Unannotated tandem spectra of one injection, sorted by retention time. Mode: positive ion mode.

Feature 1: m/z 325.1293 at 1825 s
<peaks>
202.9075(100)
138.0619(73)
176.8955(66)
141.0740(64)
134.9138(52)
237.8882(45)
174.9744(43)
105.0278(42)
192.9722(38)
115.0021(36)
132.9661(34)
128.8731(32)
220.8791(28)
170.8684(23)
139.9170(23)
178.9292(21)
134.9628(20)
123.0849(18)
220.9175(17)
100.9321(15)
154.8930(15)
157.0972(13)
169.9355(13)
112.9711(12)
171.8682(10)
123.1335(10)
110.0680(9)
135.1552(7)
100.9633(7)
103.9978(6)
</peaks>

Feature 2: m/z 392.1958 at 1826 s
<peaks>
100.0496(100)
144.0590(67)
220.9265(62)
216.8676(49)
129.0670(40)
207.0375(37)
184.9155(36)
244.9157(29)
181.9640(27)
189.0696(21)
290.9467(21)
110.0580(21)
242.9210(18)
388.9667(17)
308.9637(16)
244.8693(15)
226.2304(14)
167.1854(13)
334.2629(13)
212.8818(13)
262.8940(12)
233.8861(11)
318.1001(11)
100.1327(11)
363.0508(10)
250.0634(8)
209.2372(8)
377.8363(7)
</peaks>

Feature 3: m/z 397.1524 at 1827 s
<peaks>
220.9312(100)
193.0450(80)
325.1267(71)
119.0863(59)
270.9122(59)
223.8703(52)
262.8769(49)
132.0577(42)
232.9823(41)
243.9927(38)
206.0148(35)
369.2719(33)
211.8988(31)
183.0083(21)
213.8654(21)
198.7616(12)
174.8512(12)
123.0985(11)
347.7433(11)
236.8912(11)
156.9562(11)
107.9815(10)
189.8570(10)
348.0918(10)
279.9838(10)
298.1819(9)
</peaks>

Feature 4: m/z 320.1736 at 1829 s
<peaks>
100.0477(100)
140.9508(29)
155.9462(27)
171.0584(18)
132.9216(16)
149.0996(12)
174.9087(11)
152.9436(11)
168.8654(10)
143.0781(10)
239.0724(9)
120.9227(9)
142.8933(9)
144.9424(8)
100.0877(7)
140.9164(7)
160.9371(5)
198.9291(5)
271.8813(5)
217.0510(5)
122.1020(4)
239.7891(4)
135.9140(4)
100.1227(4)
268.9266(4)
159.1121(3)
156.9489(3)
111.9625(3)
287.2591(3)
181.0968(3)
186.9058(2)
</peaks>

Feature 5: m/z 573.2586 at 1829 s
<peaks>
573.2583(100)
343.1393(28)
501.2256(13)
344.1463(10)
271.1227(7)
502.2298(6)
151.0740(2)
501.1432(2)
345.7987(2)
195.0971(2)
485.1939(1)
129.1714(1)
311.1723(1)
345.1454(1)
159.0879(1)
114.0656(1)
289.0965(1)
499.4574(1)
253.0926(1)
272.1246(1)
345.9183(1)
556.9817(1)
501.6111(1)
352.1663(1)
486.2091(1)
503.3095(1)
326.9026(1)
499.5208(1)
205.0835(1)
517.2373(1)
562.2017(1)
372.8296(1)
463.9594(1)
</peaks>

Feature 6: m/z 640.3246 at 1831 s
<peaks>
100.0478(100)
136.0572(50)
193.0923(18)
135.1112(17)
133.0934(16)
143.0662(9)
108.9677(8)
365.1337(7)
435.7303(7)
288.1000(6)
117.0935(6)
176.1110(5)
332.7801(4)
253.1154(4)
295.1453(4)
397.1970(4)
100.9311(4)
100.0074(4)
374.8094(4)
325.3649(3)
343.1559(3)
595.6729(3)
537.0715(3)
550.6335(3)
100.1220(3)
444.1546(3)
129.8490(2)
414.1875(2)
581.1893(2)
585.0390(2)
315.7885(2)
206.0448(2)
353.4257(2)
443.7387(2)
402.7274(2)
321.3181(2)
</peaks>

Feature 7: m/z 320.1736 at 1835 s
<peaks>
100.0474(100)
139.9678(86)
125.0557(76)
152.9427(63)
215.8919(57)
202.9078(52)
124.0250(41)
225.0297(40)
136.9233(38)
156.8819(33)
121.9545(31)
188.9268(30)
149.0958(29)
101.0538(26)
135.9150(26)
206.8823(24)
115.9597(23)
217.1181(20)
264.8664(17)
110.9512(16)
196.9718(15)
140.9456(13)
232.7925(12)
161.1677(11)
179.8221(10)
234.1324(9)
251.0891(9)
140.9762(9)
234.7449(8)
262.9832(8)
125.9708(8)
293.1128(8)
220.8514(7)
222.8636(7)
</peaks>

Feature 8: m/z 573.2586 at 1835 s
<peaks>
573.2601(100)
343.1380(31)
501.2373(18)
344.1485(7)
153.0499(7)
502.2310(6)
271.1156(5)
345.1392(4)
501.4822(4)
485.2077(4)
334.7869(3)
249.1196(3)
383.8309(2)
540.2899(2)
543.2385(2)
391.8724(2)
110.0327(2)
255.0993(2)
123.0445(2)
290.1324(2)
492.5753(1)
407.7290(1)
211.0924(1)
413.1900(1)
429.2288(1)
395.8257(1)
269.8826(1)
143.1092(1)
457.1843(1)
273.2216(1)
325.1340(1)
493.2776(1)
442.0162(1)
543.3050(1)
475.2170(1)
389.3846(1)
</peaks>

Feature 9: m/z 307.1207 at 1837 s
<peaks>
217.0493(100)
161.0611(76)
202.0273(72)
133.0652(41)
146.0373(32)
202.9106(27)
174.0281(19)
189.0566(18)
203.0305(18)
149.0279(17)
118.0397(17)
104.9640(14)
144.9120(13)
105.0731(12)
115.0493(11)
218.0559(11)
190.0580(11)
175.0320(11)
158.9208(10)
162.0666(9)
158.9704(9)
135.0448(9)
157.0607(9)
143.9112(8)
133.9970(8)
134.0652(7)
199.9129(7)
182.9345(7)
163.0573(6)
130.9777(6)
102.0395(6)
136.9156(6)
163.8793(6)
220.0695(6)
140.9148(6)
101.0205(5)
</peaks>

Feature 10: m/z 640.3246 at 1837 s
<peaks>
100.0479(100)
573.2557(54)
466.2075(40)
327.8958(27)
511.7922(22)
335.2027(22)
532.7836(21)
140.0625(20)
205.1199(19)
135.0854(18)
296.1175(18)
249.1168(18)
527.3686(16)
431.3163(12)
563.3961(12)
197.0820(10)
127.0844(10)
362.9603(10)
136.0564(9)
264.0972(9)
184.0913(9)
576.4467(8)
236.1194(8)
143.0961(8)
166.1294(7)
170.1226(7)
462.7423(6)
571.9521(6)
461.6554(6)
434.8263(6)
217.8754(5)
613.2396(5)
263.0482(5)
458.3667(5)
628.7258(5)
417.0090(5)
</peaks>

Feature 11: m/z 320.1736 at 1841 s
<peaks>
130.0615(100)
125.0207(68)
100.0450(55)
201.8963(54)
110.0685(44)
131.9910(44)
159.0364(44)
109.0278(37)
149.0435(35)
158.9047(35)
129.0206(29)
202.9059(28)
137.0993(28)
217.0463(28)
264.1329(27)
125.9885(26)
177.0638(21)
186.9076(21)
109.0629(19)
125.1040(18)
142.0744(17)
216.2210(16)
101.0452(16)
196.9327(16)
130.9724(15)
199.0397(13)
110.0373(13)
243.7916(11)
152.9867(11)
137.1263(10)
163.9103(10)
170.9510(9)
285.8135(9)
175.0633(7)
240.1164(7)
222.8513(7)
</peaks>

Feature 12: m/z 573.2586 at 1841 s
<peaks>
573.2566(100)
343.1407(34)
501.2286(25)
344.1460(10)
271.1105(6)
502.2527(4)
180.0715(4)
100.0474(3)
151.0739(3)
253.1090(3)
197.1190(3)
571.5822(2)
452.7910(2)
341.1559(2)
357.1527(2)
378.0264(2)
479.8969(2)
127.0358(2)
315.8363(2)
344.3885(2)
245.1198(1)
456.8443(1)
214.0906(1)
305.0600(1)
345.1378(1)
503.2279(1)
265.0206(1)
273.1226(1)
261.0788(1)
431.0214(1)
467.0492(1)
343.2477(1)
457.1953(1)
568.5314(1)
343.3680(1)
462.0293(1)
</peaks>

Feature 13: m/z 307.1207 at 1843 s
<peaks>
217.0518(100)
146.0386(75)
103.0539(52)
202.0229(45)
161.0617(44)
203.0287(39)
189.0529(31)
175.0333(21)
105.0713(18)
134.0704(18)
172.0555(16)
155.8883(16)
145.0648(16)
147.0370(14)
135.0054(14)
118.0440(13)
174.0372(13)
205.0095(12)
146.9327(10)
199.0314(10)
172.9400(9)
130.9540(9)
100.9308(9)
133.9913(8)
109.0116(8)
134.9568(8)
105.9566(8)
127.0524(8)
218.0544(7)
143.0554(6)
114.0812(6)
180.9400(6)
220.9320(5)
214.0330(5)
202.9048(5)
140.9565(5)
</peaks>

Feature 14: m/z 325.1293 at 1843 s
<peaks>
137.9589(100)
123.9779(95)
208.8958(78)
163.0302(57)
221.0584(55)
138.9519(47)
250.8975(46)
184.8963(44)
262.8896(41)
128.0240(41)
170.8676(40)
125.0221(36)
204.8767(33)
143.9221(25)
153.8901(25)
238.1295(23)
192.8916(21)
184.0296(21)
110.8925(19)
220.9284(17)
150.0476(15)
135.9861(15)
202.9016(13)
280.9041(13)
244.8104(13)
184.9324(12)
176.9220(11)
194.1839(11)
225.8679(11)
184.9918(10)
171.8641(10)
215.0565(8)
209.0052(8)
293.7943(8)
</peaks>

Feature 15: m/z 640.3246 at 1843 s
<peaks>
136.0622(100)
583.2391(37)
269.1520(35)
182.0867(33)
280.0737(32)
435.1118(27)
491.5439(27)
191.0716(25)
100.0466(25)
135.0746(18)
379.9355(17)
505.0621(17)
450.2352(16)
309.8698(15)
100.0821(14)
480.9021(14)
155.0801(12)
301.1751(10)
463.7488(10)
505.9297(9)
369.0850(9)
513.9001(9)
451.5073(7)
579.0460(7)
392.0980(7)
237.9173(6)
299.0607(6)
294.2315(6)
551.8578(6)
558.7507(6)
335.7087(6)
146.0091(6)
342.2535(6)
461.8779(6)
203.7841(6)
271.2285(6)
</peaks>

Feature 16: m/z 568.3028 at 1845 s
<peaks>
100.0488(100)
101.0495(20)
139.0162(13)
169.8522(7)
177.0505(5)
140.0627(5)
141.0528(5)
151.9057(4)
386.1071(3)
179.0709(3)
125.0592(3)
288.9470(3)
191.0626(3)
143.0722(2)
127.0754(2)
270.1076(2)
490.1672(2)
</peaks>

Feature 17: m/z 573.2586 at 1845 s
<peaks>
573.2564(100)
343.1415(32)
501.2363(17)
271.1167(8)
325.1227(6)
502.2448(5)
244.8750(4)
344.1436(4)
401.1135(3)
217.0928(3)
289.1248(3)
345.1287(2)
471.1918(2)
319.8462(2)
253.0988(2)
255.0750(1)
273.7740(1)
213.1050(1)
115.0650(1)
273.3290(1)
286.7764(1)
290.1021(1)
346.0826(1)
192.0585(1)
338.0394(1)
503.8296(1)
339.8544(1)
303.0060(1)
193.0149(1)
273.1225(1)
457.1884(1)
206.9168(1)
143.1205(1)
383.0566(1)
414.2105(1)
</peaks>

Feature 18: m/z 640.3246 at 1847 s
<peaks>
100.0484(100)
136.0649(59)
181.0765(39)
324.2199(37)
280.1180(37)
281.1534(34)
398.9166(29)
101.0472(25)
410.2282(23)
511.2528(20)
405.1646(17)
198.9386(16)
303.0823(15)
442.1648(15)
508.7502(15)
380.2160(12)
491.3065(11)
474.8250(9)
295.1111(9)
574.2437(9)
423.1918(8)
450.3763(7)
143.0797(7)
288.1469(6)
100.0991(6)
472.0813(6)
477.4200(6)
504.3257(6)
101.8486(6)
632.2904(5)
244.8093(5)
440.2348(5)
606.8775(5)
443.5197(5)
154.0791(5)
324.1662(4)
</peaks>

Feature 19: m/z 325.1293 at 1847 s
<peaks>
202.9151(100)
196.9703(55)
172.9375(31)
199.1030(30)
121.0274(23)
171.8736(22)
144.9149(22)
133.8968(21)
120.9155(21)
145.1027(21)
170.9533(19)
170.8699(17)
140.9512(17)
223.0212(16)
123.0509(16)
175.8934(14)
176.9135(14)
203.8860(11)
194.9309(10)
138.9583(10)
220.8754(10)
144.9482(10)
227.8607(9)
285.1043(9)
225.9048(8)
169.0995(8)
194.1118(6)
180.9439(6)
244.1207(5)
169.1248(4)
235.1294(4)
290.2581(4)
202.9685(4)
133.9492(4)
220.9431(3)
281.0240(3)
</peaks>

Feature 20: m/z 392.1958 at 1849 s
<peaks>
100.0433(100)
161.9094(43)
242.9363(41)
157.0114(39)
129.0240(33)
105.0641(31)
199.9375(31)
216.8948(29)
200.9468(28)
124.9959(25)
158.9344(21)
211.1579(19)
153.0488(18)
202.9784(17)
258.1089(16)
293.7917(15)
119.0284(13)
298.8457(13)
109.9841(12)
204.8931(10)
192.8789(10)
299.1304(9)
245.9363(8)
287.1990(6)
201.0253(6)
136.0717(6)
173.0231(6)
251.2160(5)
270.8325(5)
241.8512(5)
229.2866(5)
278.7093(5)
157.0700(5)
196.9994(5)
372.0962(5)
289.1669(5)
</peaks>

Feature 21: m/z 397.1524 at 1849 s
<peaks>
137.0191(100)
178.9533(68)
272.8790(62)
321.8799(60)
109.0975(47)
304.9237(43)
259.8687(41)
211.9107(36)
221.8929(36)
235.0334(34)
292.8573(31)
214.9151(29)
239.9981(24)
151.9141(21)
232.8769(20)
220.9207(20)
251.1183(18)
131.0097(17)
244.0560(16)
254.9592(16)
113.0213(15)
191.1408(14)
254.9993(12)
138.9652(11)
383.2636(10)
366.9851(10)
376.8730(10)
158.8790(10)
137.9212(8)
278.8958(8)
301.9627(8)
382.1966(7)
279.2301(7)
136.9739(7)
</peaks>

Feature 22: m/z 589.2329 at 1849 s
<peaks>
123.0780(100)
387.8947(80)
368.7946(68)
193.1277(62)
140.0696(52)
443.9154(52)
515.3073(41)
358.8106(38)
357.0795(37)
330.0727(35)
437.8256(31)
380.8134(31)
471.2687(28)
473.3497(25)
331.3402(24)
491.1830(22)
345.9789(22)
471.4601(18)
511.0151(16)
455.7950(14)
408.9012(14)
289.7512(14)
408.1605(13)
519.2759(13)
271.7268(12)
544.6832(12)
511.2551(12)
502.5700(11)
171.8668(11)
586.2370(11)
123.1462(11)
271.8070(11)
145.0030(11)
380.0876(10)
500.9544(10)
</peaks>

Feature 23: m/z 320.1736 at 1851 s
<peaks>
100.0498(100)
146.0901(43)
125.0604(40)
206.9385(37)
135.0798(27)
220.9100(23)
203.0289(21)
101.0419(21)
190.9387(19)
146.9298(15)
144.9177(10)
184.8805(9)
140.9177(9)
149.9018(6)
237.8651(6)
146.1341(6)
171.9988(6)
199.2558(6)
123.9023(5)
224.9657(5)
100.0929(4)
202.9057(4)
125.1168(4)
266.8007(4)
262.9350(4)
132.1342(3)
100.1213(3)
220.8112(3)
203.8322(3)
225.7488(3)
229.8322(3)
182.8352(3)
</peaks>

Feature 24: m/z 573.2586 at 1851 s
<peaks>
573.2552(100)
343.1371(18)
501.2371(10)
325.1283(6)
344.1408(5)
502.2364(4)
253.0998(4)
485.1975(4)
271.1196(4)
250.1534(3)
235.1082(3)
143.1092(2)
289.1297(2)
125.0600(2)
267.1132(2)
214.9152(2)
213.1465(2)
328.9381(2)
340.9603(1)
343.9346(1)
409.7073(1)
498.2468(1)
555.2377(1)
442.1218(1)
286.9130(1)
501.9185(1)
111.0461(1)
315.1346(1)
486.2205(1)
455.8909(1)
457.2155(1)
276.9671(1)
535.3639(1)
178.1394(1)
349.1726(1)
363.1544(1)
</peaks>

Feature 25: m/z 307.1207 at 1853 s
<peaks>
217.0515(100)
202.0323(48)
174.0302(44)
118.0409(40)
103.0563(31)
161.0611(24)
105.0330(21)
189.0612(19)
203.0302(18)
144.9194(16)
146.0385(15)
131.0131(14)
218.0551(13)
222.9280(10)
134.0015(10)
100.9301(10)
171.0479(9)
147.0449(9)
194.8834(9)
234.9421(8)
159.0372(7)
133.0677(7)
128.0638(7)
211.0690(7)
214.0697(7)
143.9598(7)
152.9022(6)
220.9126(5)
145.0632(5)
101.0088(5)
149.0625(5)
174.8587(5)
100.0203(5)
143.0452(5)
229.0476(5)
101.0510(4)
</peaks>

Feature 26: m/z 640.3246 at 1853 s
<peaks>
100.0462(100)
136.0648(45)
573.2448(13)
161.0817(12)
466.9192(11)
459.2161(9)
117.0180(9)
225.0689(8)
227.1482(7)
100.0118(7)
330.8512(6)
516.7904(6)
302.8888(5)
277.0749(5)
153.0460(4)
397.8451(4)
337.2003(4)
317.1271(4)
346.2054(4)
268.0371(4)
409.8501(4)
100.1097(4)
476.8876(4)
434.2595(3)
563.4089(3)
308.9055(3)
197.8012(3)
117.0504(3)
419.8232(3)
218.8125(3)
136.1161(3)
568.9996(3)
488.2621(3)
603.3295(3)
563.3455(2)
339.1366(2)
</peaks>

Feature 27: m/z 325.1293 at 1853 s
<peaks>
202.9121(100)
220.9171(46)
138.9580(36)
210.8864(32)
208.9325(32)
136.9237(31)
171.8640(29)
196.9537(19)
135.1173(19)
107.0331(19)
204.9010(19)
137.0703(17)
182.9278(17)
153.9847(15)
157.0603(15)
127.0287(14)
138.9905(12)
128.8665(12)
216.9262(12)
160.9694(12)
140.1135(11)
162.9313(10)
163.8670(10)
160.9166(9)
250.9211(9)
128.9575(9)
100.0723(8)
244.8746(8)
242.9489(6)
225.2509(5)
308.8805(5)
139.0278(5)
192.0100(4)
272.9247(4)
</peaks>

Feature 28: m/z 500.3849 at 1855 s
<peaks>
109.0681(100)
270.0237(79)
167.0625(58)
327.8636(52)
229.1256(42)
320.8970(39)
242.0823(28)
261.1248(27)
462.1508(25)
213.0444(22)
395.2915(21)
130.0664(20)
213.0673(20)
321.3094(13)
153.0431(13)
176.1851(13)
300.8963(13)
252.0892(12)
334.9442(11)
279.8258(11)
184.0406(11)
216.8378(9)
496.4803(9)
439.9261(9)
251.7954(8)
364.3621(8)
317.7266(8)
155.8927(8)
498.4584(7)
240.2341(7)
101.9393(7)
116.1101(7)
375.0386(7)
446.8206(7)
</peaks>

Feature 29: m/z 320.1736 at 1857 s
<peaks>
100.0471(100)
198.9343(65)
189.0525(57)
178.8716(45)
138.9821(45)
265.8004(44)
257.0978(42)
140.9634(41)
183.1213(39)
112.9625(38)
232.8935(35)
122.1027(35)
202.9095(31)
172.9699(29)
141.9103(28)
217.0517(25)
187.0694(20)
147.0838(17)
218.2742(15)
108.9632(14)
136.0768(13)
183.8208(13)
244.8702(12)
188.9247(11)
311.8746(11)
182.9732(7)
184.8857(7)
190.9118(7)
193.9048(6)
</peaks>

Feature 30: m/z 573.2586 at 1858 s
<peaks>
573.2591(100)
343.1401(24)
501.2271(18)
344.1434(6)
485.1971(3)
255.1383(3)
370.9024(3)
287.1948(2)
413.1848(2)
450.0042(2)
143.1075(2)
320.9987(2)
502.2254(2)
457.2188(2)
187.1302(2)
193.0847(2)
271.1227(1)
570.6028(1)
360.2090(1)
325.1182(1)
253.1111(1)
568.4448(1)
486.1965(1)
343.7820(1)
273.7908(1)
302.2198(1)
503.4953(1)
263.8159(1)
367.2187(1)
369.2130(1)
255.1852(1)
456.5225(1)
436.9706(1)
181.0867(1)
496.3154(1)
</peaks>

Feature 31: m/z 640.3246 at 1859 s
<peaks>
100.0474(100)
322.1419(78)
132.9207(38)
129.1238(32)
239.0823(31)
139.0795(31)
408.2474(25)
136.0678(25)
279.1609(24)
186.1243(19)
200.1684(19)
245.9633(18)
615.2755(14)
135.0059(13)
502.2153(11)
376.9331(10)
573.2548(10)
401.7099(10)
325.1359(8)
105.9136(8)
323.0855(7)
552.3118(7)
469.8312(7)
173.8857(7)
359.2947(6)
428.0652(6)
401.3803(6)
574.2630(6)
100.1279(6)
239.1778(5)
491.2096(5)
134.1066(5)
267.0445(4)
542.3401(4)
429.4003(4)
168.2081(4)
</peaks>

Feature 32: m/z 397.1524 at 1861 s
<peaks>
130.1550(100)
232.8409(88)
121.0630(42)
213.0853(37)
286.8570(36)
202.9068(36)
180.8618(33)
140.9641(30)
212.1094(28)
127.0183(28)
105.0700(27)
168.9927(19)
237.0397(16)
375.6906(15)
114.0510(13)
204.8305(13)
162.9008(12)
380.0293(12)
111.0865(12)
221.2311(12)
392.3139(11)
108.9455(11)
261.8999(10)
222.0042(10)
276.9335(10)
218.8782(10)
114.0716(9)
247.1492(9)
361.9733(9)
295.3249(8)
250.8886(8)
393.8134(8)
272.8319(7)
295.8978(7)
392.7065(7)
152.0187(7)
</peaks>

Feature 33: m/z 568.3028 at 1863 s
<peaks>
100.0478(100)
101.0482(16)
193.0849(12)
139.0686(10)
430.7161(9)
183.9564(9)
364.1422(7)
362.8126(6)
402.7708(5)
277.1351(5)
279.0505(4)
331.9113(3)
400.0232(3)
100.1142(3)
259.1169(2)
100.9930(2)
141.0559(2)
136.0639(2)
102.0523(2)
</peaks>

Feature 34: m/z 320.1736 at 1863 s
<peaks>
100.0466(100)
220.8842(43)
202.9126(35)
186.9111(35)
158.9177(34)
200.9575(28)
206.9153(24)
117.0225(24)
186.0625(23)
196.9662(22)
228.0993(22)
178.9579(19)
146.9402(18)
103.0525(16)
121.0662(14)
128.0032(13)
167.0239(13)
206.0476(13)
100.1298(12)
190.0954(12)
179.1133(12)
100.0093(11)
200.9186(9)
189.0563(9)
133.0618(9)
159.9039(9)
111.9714(6)
308.0817(6)
197.9039(6)
178.9933(6)
105.0024(6)
145.1216(5)
251.0885(5)
167.0606(5)
155.0774(5)
238.9937(5)
</peaks>

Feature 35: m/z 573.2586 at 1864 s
<peaks>
573.2555(100)
343.1400(31)
344.1505(8)
253.1040(8)
501.2379(7)
125.0562(5)
268.8303(4)
187.1349(3)
502.2584(3)
183.0268(3)
501.9806(3)
435.7897(3)
336.9046(3)
123.1088(3)
271.1151(3)
487.1975(2)
254.1100(2)
179.0469(2)
345.1358(2)
325.1230(2)
380.1639(2)
167.0520(2)
383.2319(1)
502.5953(1)
462.5005(1)
102.0645(1)
421.2675(1)
290.1267(1)
502.0927(1)
413.1799(1)
430.2191(1)
419.7284(1)
159.0853(1)
489.2045(1)
</peaks>

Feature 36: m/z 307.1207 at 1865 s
<peaks>
202.0289(100)
217.0548(71)
189.0529(68)
161.0601(56)
133.0632(54)
103.0563(28)
174.0336(24)
244.8851(20)
218.0573(19)
144.9220(18)
119.0133(18)
106.0702(17)
160.0567(17)
202.9099(16)
146.0353(15)
119.0507(15)
145.0655(12)
152.0646(11)
167.0831(11)
171.0507(10)
203.0261(10)
173.0845(10)
229.0529(9)
133.9932(9)
115.0513(9)
162.0643(9)
131.0467(7)
162.9085(7)
190.0749(7)
104.0560(7)
259.8654(6)
119.0841(6)
184.9129(6)
230.0615(6)
181.1911(5)
131.9785(5)
</peaks>

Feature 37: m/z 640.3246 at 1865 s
<peaks>
100.0504(100)
143.0735(17)
217.0547(17)
399.1692(16)
101.0470(14)
140.0634(12)
351.1081(12)
342.1500(11)
459.7567(11)
185.0739(10)
405.9975(9)
563.3692(8)
103.0715(8)
498.7432(7)
336.1973(6)
475.7927(6)
479.0451(6)
521.1021(6)
195.0973(6)
339.1974(5)
567.3452(4)
428.0292(4)
481.7467(4)
333.9507(3)
486.9734(3)
566.2715(3)
310.9749(2)
384.8894(2)
306.6997(2)
344.9372(2)
484.8447(2)
301.2136(2)
508.0524(2)
363.6629(2)
157.8270(2)
</peaks>

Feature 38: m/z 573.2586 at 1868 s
<peaks>
573.2584(100)
343.1348(23)
501.2307(17)
344.1362(7)
502.2450(6)
272.1113(4)
325.1270(4)
280.8523(3)
369.1567(3)
286.9078(3)
150.0631(3)
254.1082(3)
485.1943(3)
246.0499(2)
227.0853(2)
382.8579(2)
303.1565(2)
262.8353(2)
345.1479(2)
263.0150(2)
271.1193(1)
568.9591(1)
357.1377(1)
415.0609(1)
420.7794(1)
326.1221(1)
290.7657(1)
343.8181(1)
267.1258(1)
311.1442(1)
344.3549(1)
480.7265(1)
345.3796(1)
356.9588(1)
371.2676(1)
344.2726(1)
</peaks>

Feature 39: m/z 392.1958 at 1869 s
<peaks>
100.0466(100)
157.9230(65)
240.9033(64)
284.0310(42)
219.0261(33)
262.8914(32)
199.0090(23)
100.1361(20)
156.9299(17)
129.0198(16)
200.9198(15)
170.8894(12)
189.8908(9)
320.2158(9)
216.9500(9)
320.1550(9)
140.9202(8)
263.9898(8)
291.8659(8)
158.0790(6)
188.9395(6)
365.8528(6)
104.9045(6)
205.8418(6)
287.0584(6)
</peaks>

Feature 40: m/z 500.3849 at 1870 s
<peaks>
208.0670(100)
117.0819(88)
136.0589(65)
146.1205(63)
123.0484(59)
136.9880(40)
486.2443(36)
302.8863(34)
363.1864(34)
467.1109(33)
298.3332(29)
236.9982(26)
245.0781(26)
227.0665(26)
484.3099(25)
269.8750(25)
411.9189(24)
113.0548(22)
397.9687(22)
108.0431(18)
297.8277(17)
310.8619(17)
324.8481(17)
150.0942(14)
293.1380(13)
316.8701(13)
279.8796(12)
377.9090(12)
277.8400(11)
466.9099(10)
404.8748(10)
374.3990(9)
299.8446(9)
296.8864(8)
484.7685(7)
485.2426(7)
</peaks>

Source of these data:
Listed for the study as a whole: Human, Rat, Mouse, Monkey
Acquired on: 6530 QTOF/MS
Sample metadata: time: 4 h; material: liver microsomes
Dataset: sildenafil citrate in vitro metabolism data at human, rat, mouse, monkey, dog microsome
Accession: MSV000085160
